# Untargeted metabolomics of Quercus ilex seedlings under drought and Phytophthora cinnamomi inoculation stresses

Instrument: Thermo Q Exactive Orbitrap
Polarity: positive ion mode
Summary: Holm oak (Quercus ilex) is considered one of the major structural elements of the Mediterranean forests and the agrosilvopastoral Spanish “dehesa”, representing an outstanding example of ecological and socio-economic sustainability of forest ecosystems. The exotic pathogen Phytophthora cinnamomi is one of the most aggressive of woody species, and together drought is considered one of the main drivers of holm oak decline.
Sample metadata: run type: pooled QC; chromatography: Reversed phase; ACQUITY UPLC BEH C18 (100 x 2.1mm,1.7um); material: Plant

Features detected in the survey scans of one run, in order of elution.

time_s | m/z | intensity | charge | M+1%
788 | 115.0752 | 4.4e6 | - | -
788 | 147.1013 | 1.4e6 | - | -
788 | 121.9870 | 4.6e6 | - | -
788 | 186.9676 | 4.1e6 | - | -
788 | 263.0798 | 3.9e6 | - | -
788 | 250.9919 | 3.9e6 | - | -
788 | 149.0070 | 3.7e6 | - | -
788 | 118.9817 | 3.4e6 | - | -
788 | 272.9058 | 3.0e6 | 1 | 13
788 | 351.0988 | 2.0e6 | - | -
788 | 130.9650 | 1.9e6 | - | -
789 | 143.9588 | 4.9e6 | - | -
789 | 270.9100 | 4.2e6 | - | -
789 | 116.9902 | 3.7e6 | - | -
789 | 191.0224 | 3.0e6 | - | -
789 | 127.0343 | 2.3e6 | - | -
789 | 186.9808 | 1.4e6 | - | -
789 | 122.9746 | 4.8e6 | - | -
789 | 141.0499 | 4.6e6 | - | -
789 | 134.9584 | 3.6e6 | - | -
789 | 322.8814 | 1.9e6 | - | -
789 | 302.9363 | 1.9e6 | - | -
789 | 324.8776 | 1.3e6 | - | -
790 | 162.0054 | 1.9e6 | - | -
790 | 149.0231 | 3.7e6 | 1 | 12
790 | 111.0204 | 2.6e6 | - | -
790 | 217.0832 | 2.4e6 | - | -
790 | 144.1017 | 1.9e6 | - | -
790 | 141.0308 | 1.5e6 | - | -
790 | 149.9526 | 7.2e6 | - | -
790 | 102.0993 | 3.5e6 | - | -
790 | 136.9308 | 2.6e6 | - | -
790 | 132.9827 | 2.5e6 | - | -
790 | 177.9573 | 1.6e6 | - | -
790 | 127.9639 | 1.5e6 | - | -
790 | 167.0492 | 5.7e6 | - | -
790 | 135.0230 | 3.9e6 | - | -
791 | 149.0025 | 8.9e6 | - | -
791 | 181.0285 | 7.2e6 | - | -
791 | 209.9835 | 3.9e6 | - | -
791 | 96.9624 | 1.7e6 | - | -
791 | 233.0094 | 6.6e6 | - | -
791 | 226.9465 | 2.6e6 | 1 | 15
791 | 298.9601 | 1.7e6 | - | -
792 | 181.9786 | 1.1e7 | 1 | 4
792 | 266.9338 | 5.2e6 | - | -
792 | 224.9497 | 4.5e6 | - | -
792 | 185.9744 | 4.2e6 | - | -
792 | 218.9938 | 2.1e6 | - | -
792 | 246.9887 | 1.8e6 | - | -
792 | 228.9781 | 1.6e6 | - | -
792 | 98.9593 | 1.3e6 | - | -
792 | 214.9625 | 5.5e6 | - | -
792 | 151.9494 | 4.2e6 | 1 | 15
792 | 238.9290 | 3.5e6 | - | -
792 | 240.9258 | 2.1e6 | - | -
792 | 116.9818 | 2.2e6 | - | -
793 | 163.9873 | 5.8e6 | - | -
793 | 131.9612 | 2.5e6 | - | -
793 | 116.9903 | 2.3e6 | - | -
793 | 214.9987 | 1.7e6 | - | -
793 | 242.9247 | 1.3e6 | - | -
794 | 173.9846 | 1.1e7 | - | -
794 | 235.0096 | 3.4e6 | - | -
794 | 225.9994 | 3.3e6 | - | -
794 | 123.0126 | 2.5e6 | - | -
794 | 160.0053 | 2.5e6 | - | -
794 | 90.9864 | 1.7e6 | - | -
794 | 258.0257 | 1.5e6 | - | -
794 | 141.9584 | 6.9e6 | - | -
794 | 162.9496 | 2.5e6 | - | -
794 | 145.9542 | 1.7e6 | - | -
794 | 73.0646 | 1.2e7 | - | -
794 | 214.9893 | 4.2e6 | - | -
795 | 156.9539 | 2.4e6 | - | -
795 | 166.0020 | 1.8e6 | - | -
795 | 247.0158 | 1.6e6 | - | -
795 | 127.0152 | 4.8e6 | - | -
795 | 154.9554 | 1.8e6 | - | -
795 | 148.9974 | 1.4e6 | - | -
796 | 125.9860 | 9.9e6 | - | -
796 | 182.9020 | 1.9e6 | - | -
796 | 227.9560 | 1.3e6 | - | -
796 | 216.9556 | 3.8e6 | - | -
796 | 282.2788 | 1.7e6 | - | -
797 | 192.0081 | 2.2e6 | - | -
797 | 159.9820 | 1.9e6 | - | -
797 | 149.0024 | 7.0e6 | - | -
797 | 184.9293 | 1.4e6 | - | -
798 | 205.0034 | 1.8e6 | - | -
798 | 185.0417 | 3.9e6 | 1 | 7
799 | 153.0336 | 5.1e6 | - | -
802 | 149.9972 | 4.8e6 | - | -
802 | 182.0233 | 5.2e6 | - | -
803 | 230.9349 | 2.6e6 | - | -
803 | 172.0323 | 4.0e6 | 1 | 8
803 | 247.9740 | 3.9e6 | - | -
803 | 313.9246 | 1.8e6 | - | -
804 | 215.9479 | 1.2e7 | - | -
804 | 174.0319 | 1.6e6 | - | -
804 | 238.9791 | 4.6e6 | - | -
804 | 171.0332 | 4.1e6 | 1 | 6
804 | 129.0544 | 3.3e6 | - | -
804 | 119.9867 | 3.1e6 | - | -
804 | 175.0254 | 2.7e6 | - | -
804 | 194.0074 | 1.8e6 | - | -
805 | 136.9894 | 1.0e7 | 1 | 2
805 | 168.0077 | 2.4e6 | - | -
807 | 129.0544 | 3.2e6 | - | -
807 | 261.9533 | 3.1e6 | - | -
808 | 127.9791 | 4.8e6 | - | -
808 | 129.0544 | 3.3e6 | - | -
809 | 161.9811 | 4.4e6 | - | -
809 | 164.9769 | 1.5e6 | - | -
809 | 135.9816 | 1.3e6 | - | -
811 | 281.8985 | 2.4e6 | - | -
811 | 111.0231 | 1.4e6 | - | -
812 | 111.0230 | 1.6e6 | - | -
812 | 150.9686 | 3.3e6 | - | -
812 | 145.9897 | 1.8e6 | - | -
813 | 129.0544 | 3.4e6 | - | -
814 | 129.0544 | 3.5e6 | - | -
815 | 111.0231 | 1.8e6 | - | -
816 | 129.0544 | 3.4e6 | - | -
816 | 104.9632 | 8.7e6 | 1 | 3
817 | 129.0544 | 3.4e6 | - | -
818 | 122.9737 | 2.3e6 | - | -
819 | 129.0544 | 3.4e6 | - | -
823 | 129.0544 | 3.6e6 | - | -
829 | 129.0544 | 3.4e6 | - | -
833 | 129.0544 | 3.3e6 | - | -
835 | 129.0544 | 3.3e6 | - | -
841 | 129.0544 | 3.2e6 | - | -
874 | 116.9857 | 2.1e6 | - | -
881 | 116.9857 | 2.2e6 | - | -
887 | 116.9857 | 2.4e6 | - | -
897 | 116.9857 | 2.2e6 | - | -
